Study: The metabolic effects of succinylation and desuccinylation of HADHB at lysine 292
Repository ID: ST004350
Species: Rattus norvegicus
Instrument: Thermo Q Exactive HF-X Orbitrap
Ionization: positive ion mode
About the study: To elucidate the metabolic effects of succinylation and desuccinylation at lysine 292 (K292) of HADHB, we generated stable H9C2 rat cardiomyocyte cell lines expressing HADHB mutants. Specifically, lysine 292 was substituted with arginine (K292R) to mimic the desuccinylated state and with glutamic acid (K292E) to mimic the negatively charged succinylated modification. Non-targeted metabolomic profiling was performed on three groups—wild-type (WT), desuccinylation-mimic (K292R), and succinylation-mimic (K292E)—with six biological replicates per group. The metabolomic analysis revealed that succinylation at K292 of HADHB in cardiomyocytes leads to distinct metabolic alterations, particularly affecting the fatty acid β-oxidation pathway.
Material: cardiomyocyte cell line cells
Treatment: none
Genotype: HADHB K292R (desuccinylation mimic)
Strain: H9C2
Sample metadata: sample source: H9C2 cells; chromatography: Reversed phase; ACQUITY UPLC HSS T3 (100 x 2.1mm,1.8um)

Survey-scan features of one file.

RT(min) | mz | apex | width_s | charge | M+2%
3.05 | 419.2290 | 9.6e5 | 14 | - | -
3.05 | 120.9664 | 9.1e5 | 72 | - | -
3.05 | 284.9727 | 6.8e5 | 29 | - | -
3.05 | 461.2526 | 6.5e5 | 3 | - | -
3.07 | 434.0302 | 6.4e6 | 7 | - | -
3.07 | 618.2008 | 5.7e6 | 11 | - | -
3.07 | 433.8297 | 5.2e6 | 5 | - | -
3.07 | 434.2292 | 3.9e6 | 6 | - | -
3.07 | 542.2872 | 2.5e6 | 7 | 2 | -
3.07 | 434.4311 | 2.2e6 | 5 | - | -
3.07 | 255.1204 | 2.0e6 | 8 | - | -
3.07 | 438.4413 | 1.5e6 | 5 | - | -
3.07 | 986.3978 | 1.3e6 | 5 | - | -
3.07 | 549.9580 | 1.2e6 | 8 | - | -
3.07 | 421.7507 | 1.2e6 | 3 | - | -
3.07 | 156.0484 | 1.2e6 | 5 | - | -
3.07 | 438.6402 | 1.1e6 | 7 | - | -
3.07 | 285.6672 | 8.3e5 | 5 | - | -
3.08 | 265.1765 | 4.1e6 | 29 | - | -
3.08 | 188.1279 | 1.2e6 | 6 | - | -
3.08 | 434.6317 | 8.3e5 | 6 | - | -
3.08 | 98.0142 | 8.3e5 | 57 | - | -
3.09 | 341.5307 | 1.1e6 | 9 | 3 | -
3.09 | 614.2922 | 1.1e6 | 6 | - | -
3.09 | 155.9933 | 6.9e5 | 23 | - | -
3.10 | 102.0919 | 4.4e6 | 215 | - | -
3.10 | 219.1134 | 4.2e6 | 5 | 1 | -
3.10 | 202.0864 | 3.0e6 | 5 | - | -
3.10 | 171.0997 | 2.2e6 | 12 | - | -
3.10 | 149.1174 | 1.4e6 | 8 | - | -
3.10 | 620.8254 | 1.0e6 | 4 | - | -
3.10 | 389.1258 | 9.5e5 | 5 | - | -
3.10 | 422.2506 | 8.0e5 | 5 | - | -
3.10 | 593.1572 | 6.5e5 | 10 | - | -
3.10 | 88.1127 | 6.4e5 | 8 | - | -
3.12 | 80.0500 | 9.2e6 | 6 | - | -
3.12 | 409.5703 | 2.8e6 | 5 | 3 | -
3.12 | 828.4159 | 1.1e6 | 7 | - | -
3.12 | 795.6593 | 1.0e6 | 5 | - | -
3.12 | 149.0962 | 7.7e5 | 10 | - | -
3.12 | 160.0757 | 7.2e5 | 4 | - | -
3.12 | 131.0534 | 5.9e5 | 4 | - | -
3.13 | 327.7307 | 7.1e6 | 6 | 2 | -
3.13 | 154.1225 | 1.1e6 | 6 | - | -
3.13 | 424.4980 | 9.4e5 | 8 | - | -
3.13 | 186.0761 | 8.1e5 | 33 | - | -
3.13 | 654.4553 | 7.4e5 | 4 | - | -
3.13 | 238.1596 | 6.5e5 | 16 | - | -
3.14 | 215.1262 | 4.9e6 | 11 | - | -
3.14 | 502.5112 | 2.1e6 | 5 | - | -
3.14 | 502.2633 | 1.7e6 | 5 | 2 | -
3.14 | 146.9805 | 1.1e6 | 180 | - | -
3.14 | 795.9119 | 7.1e5 | 5 | - | -
3.14 | 274.0918 | 6.8e5 | 20 | - | -
3.15 | 438.7189 | 2.4e6 | 5 | 2 | -
3.15 | 193.1435 | 1.3e6 | 8 | - | -
3.15 | 409.2552 | 1.3e6 | 5 | - | -
3.15 | 239.1253 | 8.8e5 | 9 | - | -
3.15 | 205.0090 | 8.2e5 | 19 | - | -
3.15 | 120.0256 | 7.4e5 | 35 | - | -
3.17 | 80.0500 | 9.0e6 | 5 | - | -
3.17 | 437.2365 | 7.9e6 | 6 | 1 | -
3.17 | 453.2083 | 3.3e6 | 7 | 1 | -
3.17 | 226.1444 | 8.9e5 | 3 | - | -
3.17 | 265.8455 | 7.6e5 | 16 | - | -
3.17 | 226.0971 | 7.3e5 | 29 | - | -
3.17 | 138.4955 | 6.7e5 | 21 | - | -
3.17 | 447.3463 | 6.4e5 | 20 | - | -
3.18 | 508.9591 | 1.4e6 | 5 | 3 | -
3.18 | 289.1615 | 1.3e6 | 7 | - | -
3.18 | 229.1053 | 1.3e6 | 5 | - | -
3.18 | 379.8628 | 1.2e6 | 4 | - | -
3.18 | 267.1812 | 1.1e6 | 8 | - | -
3.18 | 238.1104 | 9.2e5 | 5 | - | -
3.18 | 305.1165 | 6.5e5 | 5 | - | -
3.18 | 284.2067 | 5.9e5 | 5 | - | -
3.19 | 602.8341 | 1.6e6 | 6 | 2 | -
3.19 | 233.0839 | 9.7e5 | 8 | - | -
3.20 | 265.5106 | 2.0e6 | 23 | - | -
3.20 | 429.7611 | 1.9e6 | 14 | 2 | -
3.20 | 255.1889 | 6.3e5 | 3 | - | -
3.22 | 344.0088 | 2.4e6 | 11 | - | -
3.22 | 480.2550 | 1.3e6 | 11 | - | -
3.22 | 450.5939 | 1.2e6 | 5 | 3 | -
3.23 | 338.1961 | 6.4e6 | 5 | 2 | -
3.23 | 338.4468 | 4.1e6 | 5 | 2 | -
3.23 | 891.7814 | 3.2e6 | 5 | - | -
3.23 | 891.3530 | 2.4e6 | 5 | - | -
3.23 | 891.9237 | 2.1e6 | 5 | - | -
3.23 | 892.0660 | 1.8e6 | 5 | - | -
3.23 | 180.1021 | 1.6e6 | 8 | - | -
3.23 | 579.3093 | 1.2e6 | 6 | - | -
3.23 | 620.8830 | 7.0e5 | 4 | - | -
3.23 | 223.1538 | 6.9e5 | 7 | - | -
3.24 | 891.6392 | 2.4e6 | 5 | - | -
3.24 | 430.0108 | 2.3e6 | 10 | - | -
3.24 | 891.4959 | 2.2e6 | 5 | - | -
3.24 | 344.4100 | 2.0e6 | 9 | - | -
3.24 | 891.2123 | 2.0e6 | 5 | 1 | -
3.24 | 344.6098 | 7.4e5 | 8 | - | -
3.25 | 344.2096 | 2.8e6 | 9 | - | -
3.25 | 506.0183 | 1.1e6 | 5 | - | -
3.25 | 335.1263 | 7.4e5 | 4 | - | -
3.27 | 241.1094 | 3.3e6 | 7 | 2 | -
3.27 | 481.2117 | 1.4e6 | 5 | - | -
3.27 | 595.2948 | 1.3e6 | 4 | 2 | -
3.27 | 83.0659 | 1.0e6 | 15 | - | -
3.27 | 492.2012 | 8.4e5 | 11 | - | -
3.27 | 208.9910 | 6.7e5 | 25 | - | -
3.27 | 471.9283 | 6.2e5 | 5 | - | -
3.28 | 116.1075 | 3.1e6 | 6 | - | -
3.28 | 212.1182 | 2.1e6 | 5 | - | -
3.28 | 391.2351 | 1.6e6 | 12 | - | -
3.28 | 480.0063 | 1.3e6 | 10 | 2 | -
3.28 | 375.4296 | 1.3e6 | 19 | - | -
3.28 | 634.3257 | 7.6e5 | 8 | - | -
3.28 | 155.0705 | 6.1e5 | 16 | - | -
3.29 | 481.2620 | 4.9e6 | 6 | 1 | -
3.29 | 313.0252 | 2.7e6 | 27 | 3 | -
3.29 | 555.8067 | 2.4e6 | 5 | - | -
3.29 | 120.0559 | 2.3e6 | 6 | - | -
3.29 | 497.2379 | 2.1e6 | 8 | - | -
3.29 | 880.3568 | 1.7e6 | 6 | 1 | -
3.29 | 621.9434 | 1.6e6 | 5 | - | -
3.29 | 555.5537 | 1.5e6 | 5 | 2 | -
3.29 | 359.1962 | 1.5e6 | 5 | 2 | -
3.29 | 330.0091 | 7.6e5 | 9 | - | -
3.29 | 149.0962 | 6.2e5 | 7 | - | -
3.29 | 194.0814 | 6.0e5 | 11 | - | -
3.30 | 459.2809 | 5.6e6 | 6 | 1 | -
3.30 | 312.8586 | 3.3e6 | 22 | 2 | -
3.30 | 390.9825 | 1.8e6 | 10 | 2 | -
3.30 | 528.7992 | 1.7e6 | 5 | 2 | -
3.30 | 197.0791 | 1.4e6 | 7 | - | -
3.30 | 126.0333 | 1.0e6 | 32 | - | -
3.30 | 440.6800 | 7.4e5 | 5 | - | -
3.32 | 495.6071 | 1.6e6 | 6 | 3 | -
3.32 | 575.7981 | 1.3e6 | 5 | 2 | -
3.33 | 446.4541 | 2.9e6 | 9 | - | -
3.33 | 557.5680 | 2.1e6 | 10 | - | -
3.33 | 301.1868 | 8.8e5 | 16 | - | -
3.33 | 167.1542 | 8.1e5 | 5 | - | -
3.33 | 89.0088 | 6.0e5 | 29 | - | -
3.33 | 291.1005 | 6.0e5 | 6 | - | -
3.34 | 719.4228 | 5.0e6 | 5 | 2 | -
3.34 | 679.0508 | 3.3e6 | 5 | 3 | -
3.34 | 446.2563 | 3.2e6 | 8 | - | -
3.34 | 391.7188 | 2.1e6 | 5 | - | -
3.34 | 391.9714 | 2.1e6 | 5 | - | -
3.34 | 414.2427 | 1.6e6 | 8 | 3 | -
3.34 | 446.8569 | 1.2e6 | 9 | - | -
3.34 | 627.8337 | 1.1e6 | 5 | 2 | -
3.34 | 338.6875 | 1.0e6 | 5 | - | -
3.36 | 80.0500 | 9.7e6 | 9 | - | -
3.36 | 170.1174 | 5.4e6 | 6 | 1 | -
3.36 | 142.1225 | 3.1e6 | 8 | - | -
3.36 | 210.1097 | 2.8e6 | 6 | - | -
3.36 | 446.6564 | 2.5e6 | 8 | - | -
3.36 | 351.8635 | 1.8e6 | 5 | - | -
3.36 | 359.4481 | 1.1e6 | 8 | - | -
3.36 | 328.2337 | 1.0e6 | 7 | - | -
3.36 | 268.4516 | 9.5e5 | 6 | - | -
3.36 | 124.1121 | 8.0e5 | 8 | - | -
3.36 | 209.1159 | 7.6e5 | 12 | - | -
3.36 | 495.2393 | 7.1e5 | 4 | - | -
3.36 | 106.0656 | 6.6e5 | 32 | - | -
3.36 | 168.1243 | 6.2e5 | 10 | - | -
3.37 | 188.1279 | 5.9e6 | 6 | 1 | -
3.37 | 557.8174 | 2.8e6 | 8 | - | -
3.37 | 313.1943 | 1.9e6 | 23 | - | -
3.37 | 558.0665 | 1.3e6 | 9 | - | -
3.37 | 288.0690 | 1.1e6 | 9 | - | -
3.38 | 733.4305 | 3.4e6 | 6 | 2 | -
3.39 | 341.6988 | 2.3e6 | 6 | - | -
3.39 | 169.1223 | 2.0e6 | 11 | - | -
3.39 | 802.4476 | 1.4e6 | 3 | - | -
3.39 | 245.1864 | 1.1e6 | 7 | - | -
3.39 | 157.1223 | 7.1e5 | 60 | - | -
3.39 | 329.1580 | 6.2e5 | 5 | - | -
3.41 | 433.2453 | 6.8e6 | 6 | 1 | -
3.41 | 123.1169 | 2.4e6 | 8 | - | -
3.41 | 341.9499 | 1.5e6 | 6 | - | -
3.41 | 215.9788 | 1.3e6 | 8 | - | -
3.42 | 503.3059 | 2.7e6 | 5 | - | -
3.42 | 525.2861 | 2.2e6 | 7 | - | -
3.42 | 555.3202 | 1.4e6 | 5 | 2 | -
3.42 | 541.2622 | 1.1e6 | 5 | - | -
3.42 | 559.3192 | 9.6e5 | 5 | - | -
3.42 | 113.1075 | 8.0e5 | 29 | - | -
3.43 | 390.5342 | 6.7e6 | 5 | 3 | -
3.43 | 438.1365 | 4.0e6 | 11 | 1 | -
3.43 | 174.1128 | 1.5e6 | 7 | - | -
3.43 | 298.1079 | 1.4e6 | 5 | - | -
3.43 | 258.1153 | 1.2e6 | 7 | - | -
3.43 | 237.1701 | 9.6e5 | 6 | - | -
3.43 | 621.9479 | 9.5e5 | 5 | - | -
3.44 | 609.8492 | 1.9e6 | 6 | - | -
3.44 | 259.1515 | 1.5e6 | 9 | - | -
3.44 | 142.0862 | 1.4e6 | 5 | - | -
3.44 | 273.1316 | 1.1e6 | 6 | - | -
3.44 | 381.1017 | 8.9e5 | 8 | - | -
3.44 | 268.1756 | 6.9e5 | 3 | - | -
3.44 | 151.0757 | 6.7e5 | 11 | - | -
3.44 | 230.1208 | 6.5e5 | 3 | - | -
3.44 | 172.1697 | 6.4e5 | 57 | - | -
3.44 | 126.0918 | 6.1e5 | 5 | - | -
3.46 | 80.0500 | 8.9e6 | 11 | - | -
3.46 | 407.2012 | 2.2e6 | 5 | 2 | -
3.46 | 260.1861 | 1.8e6 | 5 | - | -
3.46 | 199.1327 | 1.3e6 | 9 | - | -
3.46 | 241.1089 | 1.1e6 | 5 | - | -
3.46 | 239.1253 | 1.1e6 | 11 | - | -
3.46 | 837.7331 | 1.1e6 | 4 | 3 | -
3.46 | 204.1235 | 8.1e5 | 9 | - | -
3.46 | 123.0446 | 7.4e5 | 5 | - | -
3.46 | 196.0952 | 7.0e5 | 7 | - | -
3.46 | 170.0813 | 6.4e5 | 15 | - | -
3.46 | 437.2386 | 6.3e5 | 5 | - | -
3.46 | 330.0091 | 6.0e5 | 16 | - | -
3.46 | 213.1113 | 5.9e5 | 17 | - | -
3.47 | 199.0946 | 3.6e6 | 21 | - | -
3.47 | 112.0761 | 1.5e6 | 8 | - | -
3.47 | 151.0323 | 1.0e6 | 6 | - | -
3.47 | 177.1120 | 9.8e5 | 24 | - | -
3.47 | 514.2872 | 9.6e5 | 5 | - | -
3.47 | 643.3114 | 9.2e5 | 6 | 3 | -
3.47 | 391.5342 | 6.5e5 | 5 | - | -
3.48 | 395.2252 | 2.8e6 | 4 | 2 | -
3.48 | 395.4736 | 1.9e6 | 5 | - | -
3.48 | 500.2830 | 1.1e6 | 4 | 3 | -
3.48 | 643.4793 | 1.0e6 | 8 | - | -
3.48 | 366.2031 | 9.5e5 | 7 | - | -
3.48 | 464.2072 | 8.3e5 | 9 | - | -
3.48 | 468.2652 | 8.0e5 | 3 | - | -
3.49 | 683.7198 | 3.8e6 | 5 | 3 | -
3.49 | 529.2886 | 1.9e6 | 7 | 2 | -
3.49 | 149.1175 | 9.4e5 | 11 | - | -
3.49 | 313.3604 | 8.6e5 | 4 | - | -
3.49 | 549.9664 | 6.9e5 | 28 | - | -
3.51 | 387.1435 | 3.8e6 | 6 | 1 | -
3.51 | 151.0051 | 2.0e6 | 144 | - | -
3.51 | 423.2332 | 9.7e5 | 6 | - | -
3.51 | 372.2583 | 8.7e5 | 5 | - | -
3.51 | 97.0402 | 6.1e5 | 69 | - | -
3.51 | 708.4050 | 6.0e5 | 4 | - | -
3.51 | 80.9485 | 6.0e5 | 21 | - | -
3.52 | 84.0643 | 7.4e6 | 133 | - | -
3.52 | 577.3229 | 5.0e6 | 6 | 3 | -
3.52 | 255.1207 | 2.8e6 | 14 | - | -
3.52 | 726.4347 | 2.4e6 | 5 | 2 | -
3.52 | 579.8024 | 2.3e6 | 9 | 2 | -
3.52 | 441.0900 | 2.0e6 | 5 | - | -
3.52 | 533.3027 | 1.8e6 | 5 | 3 | -
3.52 | 290.1421 | 1.3e6 | 5 | - | -
3.52 | 569.3138 | 1.2e6 | 5 | - | -
3.52 | 347.0126 | 1.1e6 | 12 | - | -
3.52 | 269.1353 | 1.1e6 | 14 | - | -
3.52 | 588.8082 | 9.4e5 | 4 | - | -
3.52 | 81.0535 | 7.6e5 | 71 | - | -
3.52 | 706.3650 | 6.5e5 | 7 | - | -
3.52 | 307.5103 | 6.0e5 | 10 | - | -
3.53 | 564.3595 | 7.1e6 | 6 | 1 | -
3.53 | 640.3291 | 2.4e6 | 5 | 2 | -
3.53 | 83.0647 | 1.6e6 | 11 | - | -
3.53 | 585.8162 | 1.3e6 | 6 | - | -
3.53 | 547.3324 | 1.1e6 | 5 | - | -
3.53 | 585.6508 | 9.4e5 | 7 | 3 | -
3.53 | 865.4748 | 9.0e5 | 3 | - | -
3.53 | 549.8072 | 8.5e5 | 5 | - | -
3.54 | 518.6288 | 4.1e6 | 6 | 3 | -
3.54 | 160.0430 | 3.4e6 | 8 | - | -
3.54 | 375.0983 | 2.6e6 | 8 | - | -
3.54 | 740.4323 | 2.1e6 | 5 | 2 | -
3.54 | 310.1292 | 1.8e6 | 9 | - | -
3.54 | 335.1067 | 1.6e6 | 9 | - | -
3.54 | 510.1566 | 1.3e6 | 10 | - | -
3.54 | 83.0666 | 1.0e6 | 13 | - | -
3.54 | 114.0377 | 9.9e5 | 12 | - | -
3.54 | 195.1008 | 7.6e5 | 49 | - | -
3.54 | 186.0761 | 6.4e5 | 20 | - | -
3.56 | 604.8107 | 2.4e6 | 6 | 2 | -
3.56 | 881.7170 | 1.6e6 | 5 | - | -
3.56 | 316.2240 | 1.3e6 | 5 | - | -
3.56 | 705.6203 | 9.1e5 | 4 | 2 | -
3.56 | 88.2772 | 6.2e5 | 6 | - | -
3.57 | 669.9685 | 3.1e6 | 6 | - | -
3.57 | 670.1640 | 2.1e6 | 7 | - | -
3.57 | 705.8715 | 1.4e6 | 5 | 2 | -
3.57 | 659.5628 | 1.4e6 | 7 | - | -
3.57 | 118.0472 | 1.3e6 | 78 | - | -
3.57 | 659.3080 | 8.9e5 | 6 | 2 | -
3.57 | 132.0658 | 8.2e5 | 74 | - | -
3.58 | 670.3668 | 1.5e6 | 4 | - | -
3.58 | 152.0163 | 1.4e6 | 8 | - | -
3.58 | 416.0948 | 1.1e6 | 4 | - | -
3.58 | 359.1346 | 1.1e6 | 5 | - | -
3.58 | 180.6544 | 8.2e5 | 5 | - | -
3.58 | 271.1155 | 7.1e5 | 8 | - | -
3.58 | 641.3290 | 6.9e5 | 5 | - | -
3.58 | 433.5147 | 6.0e5 | 7 | - | -
3.59 | 309.1815 | 4.2e6 | 5 | 1 | -
3.59 | 669.7640 | 3.4e6 | 6 | - | -
3.59 | 669.5680 | 1.9e6 | 5 | - | -
3.59 | 709.0443 | 1.7e6 | 5 | 3 | -
3.59 | 155.1181 | 1.4e6 | 7 | - | -
3.59 | 281.1954 | 1.3e6 | 5 | - | -
3.59 | 624.7049 | 1.1e6 | 3 | - | -
3.59 | 303.1775 | 1.1e6 | 7 | - | -
3.59 | 880.4281 | 1.1e6 | 5 | - | -
3.59 | 165.9828 | 6.7e5 | 25 | - | -
3.59 | 307.0824 | 6.5e5 | 9 | - | -
3.59 | 252.9971 | 6.3e5 | 14 | - | -
3.61 | 608.3877 | 2.9e6 | 6 | 1 | -
3.61 | 625.3038 | 1.4e6 | 5 | - | -
3.61 | 506.2154 | 1.1e6 | 10 | - | -
3.61 | 672.5721 | 9.2e5 | 8 | - | -
3.61 | 660.0648 | 8.5e5 | 5 | - | -
3.61 | 301.1863 | 6.2e5 | 7 | - | -
3.62 | 624.9064 | 1.6e6 | 5 | - | -
3.62 | 672.7690 | 1.2e6 | 6 | - | -
3.62 | 684.1981 | 7.9e5 | 38 | - | -
3.62 | 137.5297 | 6.3e5 | 9 | - | -
3.62 | 298.2232 | 6.2e5 | 3 | - | -
3.63 | 272.1320 | 1.9e6 | 11 | - | -
3.63 | 257.1029 | 1.3e6 | 5 | - | -
3.63 | 654.8955 | 1.0e6 | 5 | 2 | -
3.64 | 123.0807 | 6.6e6 | 9 | 1 | -
3.64 | 181.1222 | 1.8e6 | 12 | - | -
3.66 | 588.1487 | 8.8e5 | 7 | - | -
3.66 | 238.1081 | 6.5e5 | 4 | - | -
3.66 | 416.2863 | 6.2e5 | 5 | - | -
3.67 | 436.1738 | 2.3e6 | 5 | - | -
3.67 | 319.1325 | 1.8e6 | 6 | - | -
3.67 | 809.8195 | 1.4e6 | 6 | - | -
3.67 | 537.9756 | 1.3e6 | 4 | 3 | -
3.67 | 809.0292 | 1.3e6 | 5 | - | -
3.67 | 299.1873 | 1.3e6 | 26 | - | -
3.67 | 523.3004 | 1.1e6 | 5 | 3 | -
3.68 | 809.4260 | 2.5e6 | 5 | - | -
3.68 | 530.2844 | 1.9e6 | 6 | 3 | -
3.68 | 137.0598 | 8.6e5 | 29 | - | -
3.68 | 223.0955 | 6.2e5 | 5 | - | -
3.69 | 94.0658 | 9.4e6 | 332 | 1 | -
3.69 | 809.2288 | 2.1e6 | 5 | - | -
3.69 | 809.6227 | 2.1e6 | 5 | - | -
3.69 | 163.0864 | 1.2e6 | 5 | - | -
3.69 | 562.3277 | 9.6e5 | 5 | - | -
3.71 | 109.1016 | 4.6e6 | 20 | - | -
3.71 | 194.1169 | 3.3e6 | 29 | - | -
3.71 | 127.1117 | 2.2e6 | 11 | - | -
3.71 | 652.4119 | 1.1e6 | 5 | - | -
3.71 | 145.1221 | 1.0e6 | 9 | - | -
3.71 | 173.1171 | 7.7e5 | 17 | - | -
3.71 | 621.0657 | 5.9e5 | 5 | - | -
3.72 | 80.0500 | 8.9e6 | 7 | - | -
3.72 | 172.1333 | 6.7e6 | 14 | - | -
3.72 | 153.0547 | 1.1e6 | 6 | - | -
3.72 | 600.3247 | 1.1e6 | 7 | - | -
3.72 | 594.3209 | 9.9e5 | 8 | - | -
3.72 | 590.4837 | 9.3e5 | 6 | - | -
3.73 | 894.3740 | 1.6e6 | 5 | - | -
3.73 | 447.6872 | 1.4e6 | 7 | 2 | -
3.73 | 182.1906 | 1.1e6 | 8 | - | -
3.73 | 345.1184 | 8.8e5 | 5 | - | -
3.73 | 604.8105 | 8.5e5 | 5 | - | -
3.73 | 83.0551 | 7.4e5 | 9 | - | -
3.73 | 106.0656 | 6.5e5 | 26 | - | -
3.74 | 812.2251 | 1.1e6 | 7 | - | -
3.74 | 812.0292 | 8.0e5 | 5 | - | -
3.74 | 325.2222 | 7.8e5 | 6 | - | -
3.74 | 124.0589 | 6.5e5 | 71 | - | -
3.74 | 255.1582 | 6.3e5 | 9 | - | -
3.74 | 213.1117 | 6.2e5 | 14 | - | -
3.76 | 478.1851 | 1.3e6 | 8 | - | -
3.76 | 621.4445 | 1.1e6 | 5 | - | -
3.76 | 710.0781 | 9.6e5 | 7 | - | -
3.76 | 477.2808 | 9.2e5 | 8 | - | -
3.76 | 173.1366 | 7.3e5 | 10 | - | -
3.77 | 604.3064 | 1.8e6 | 5 | - | -
3.77 | 271.1154 | 1.3e6 | 5 | - | -
3.77 | 342.2490 | 1.2e6 | 6 | - | -
3.77 | 243.1205 | 9.1e5 | 8 | - | -
3.77 | 558.2979 | 6.7e5 | 5 | - | -
3.77 | 593.1571 | 6.6e5 | 12 | - | -
3.78 | 204.1050 | 5.3e6 | 5 | 1 | -
3.78 | 713.7175 | 9.5e5 | 6 | - | -
3.78 | 104.0306 | 8.8e5 | 67 | - | -
3.79 | 515.1714 | 1.0e6 | 9 | - | -
3.79 | 621.3150 | 8.7e5 | 13 | - | -
3.79 | 329.1570 | 7.7e5 | 5 | - | -
3.79 | 284.9722 | 7.2e5 | 28 | - | -
3.81 | 254.9919 | 1.9e6 | 7 | - | -
3.81 | 149.0710 | 6.6e5 | 4 | - | -
3.82 | 647.3378 | 1.4e6 | 5 | 2 | -
3.82 | 230.0852 | 1.3e6 | 7 | - | -
3.82 | 369.1876 | 1.1e6 | 4 | - | -
3.82 | 299.4380 | 1.1e6 | 10 | - | -
3.82 | 259.2024 | 1.1e6 | 5 | - | -
3.82 | 138.4955 | 6.1e5 | 17 | - | -
3.83 | 169.0858 | 1.8e6 | 11 | - | -
